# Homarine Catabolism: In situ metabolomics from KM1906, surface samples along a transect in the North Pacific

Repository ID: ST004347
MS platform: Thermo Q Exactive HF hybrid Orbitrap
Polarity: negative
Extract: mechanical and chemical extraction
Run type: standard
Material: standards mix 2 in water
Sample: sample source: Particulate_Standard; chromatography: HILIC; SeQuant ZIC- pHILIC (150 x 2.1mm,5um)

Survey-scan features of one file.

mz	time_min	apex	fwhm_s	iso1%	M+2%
61.036	15.61	7.2e4	30	-	-
91.029	15.62	3.2e5	23	-	-
212.240	15.62	9.1e4	8	-	-
99.019	15.62	7.3e4	13	-	-
68.024	15.62	5.9e4	12	-	-
258.921	15.64	6.6e4	14	-	-
180.958	15.64	6.1e4	6	-	-
192.911	15.65	1.6e5	48	-	-
141.000	15.67	2.7e5	141	-	-
118.926	15.67	1.2e5	20	-	-
137.035	15.67	7.6e4	17	-	-
80.011	15.67	6.9e4	8	-	-
71.013	15.71	5.9e4	5	-	-
230.967	15.71	4.7e4	12	-	-
91.021	15.73	2.3e5	32	-	-
146.024	15.73	6.4e4	12	-	-
114.933	15.74	1.7e5	74	-	-
196.903	15.74	1.4e5	26	-	-
157.000	15.74	5.6e4	10	-	-
93.020	15.74	5.5e4	4	-	-
114.935	15.74	5.4e4	8	-	-
174.954	15.76	1.0e5	61	-	-
238.949	15.76	6.5e4	9	-	-
188.954	15.76	6.2e4	22	-	-
61.027	15.76	6.0e4	16	-	-
61.998	15.77	1.8e5	245	-	-
271.473	15.77	1.0e5	25	-	-
87.008	15.77	6.7e4	15	-	-
337.907	15.77	6.2e4	14	-	-
134.984	15.77	5.7e4	8	-	-
117.928	15.79	3.5e5	94	-	-
219.175	15.79	5.5e4	5	-	-
249.970	15.80	6.8e4	18	-	-
192.951	15.82	9.5e4	22	-	-
65.013	15.83	2.8e5	5	-	-
92.024	15.83	2.4e5	21	-	-
122.035	15.83	1.5e5	11	-	-
66.009	15.83	1.5e5	17	-	-
108.019	15.83	1.1e5	7	-	-
99.019	15.83	6.1e4	5	-	-
134.071	15.83	5.4e4	6	-	-
145.051	15.85	3.5e5	10	-	-
148.051	15.85	2.6e5	8	-	-
163.062	15.85	1.9e5	6	-	-
82.029	15.85	1.9e5	17	-	-
150.066	15.85	1.7e5	15	-	-
171.067	15.85	1.4e5	13	-	-
90.009	15.85	1.2e5	9	-	-
95.024	15.85	1.2e5	14	-	-
186.078	15.85	1.1e5	14	-	-
177.078	15.85	1.0e5	7	-	-
111.055	15.85	9.0e4	14	-	-
189.078	15.85	8.6e4	4	-	-
78.918	15.85	6.7e4	6	-	-
133.040	15.85	5.3e4	5	-	-
68.013	15.86	2.9e5	11	-	-
65.997	15.86	1.9e5	14	-	-
136.051	15.86	1.8e5	20	-	-
157.051	15.86	1.8e5	8	-	-
130.040	15.86	1.6e5	12	-	-
110.035	15.86	1.5e5	18	-	-
123.055	15.86	1.5e5	14	-	-
86.024	15.86	1.4e5	14	-	-
61.001	15.86	1.3e5	14	-	-
81.045	15.86	1.3e5	16	-	-
98.024	15.86	1.3e5	15	-	-
149.046	15.86	1.2e5	14	-	-
543.953	15.86	1.2e5	19	-	-
147.067	15.86	1.1e5	12	-	-
162.067	15.86	1.0e5	23	-	-
137.035	15.86	8.8e4	15	-	-
94.029	15.86	6.5e4	18	-	-
158.016	15.86	4.9e4	7	-	-
193.973	15.88	7.9e4	91	-	-
258.921	15.88	7.7e4	31	-	-
125.035	15.89	6.9e4	14	-	-
100.039	15.89	5.6e4	5	-	-
112.998	15.91	8.5e4	38	-	-
283.630	15.91	5.8e4	22	-	-
151.039	15.92	6.9e4	52	-	-
131.035	15.94	2.6e5	5	-	-
121.051	15.94	2.1e5	21	-	-
159.067	15.94	1.8e5	12	-	-
133.051	15.94	1.4e5	13	-	-
124.051	15.94	1.3e5	40	-	-
198.078	15.94	8.7e4	7	-	-
119.024	15.94	8.1e4	10	-	-
129.055	15.94	8.0e4	30	-	-
146.072	15.94	7.3e4	7	-	-
67.029	15.94	5.5e4	9	-	-
123.901	15.96	4.2e4	9	-	-
187.145	15.97	1.4e5	20	-	-
337.907	15.97	4.4e4	10	-	-
128.071	15.99	1.4e5	21	-	-
74.024	15.99	7.0e4	25	-	-
325.185	15.99	5.8e4	14	-	-
155.946	15.99	5.6e4	15	-	-
249.146	16.00	1.2e5	26	-	-
257.948	16.02	6.6e4	12	-	-
135.035	16.03	5.7e4	19	-	-
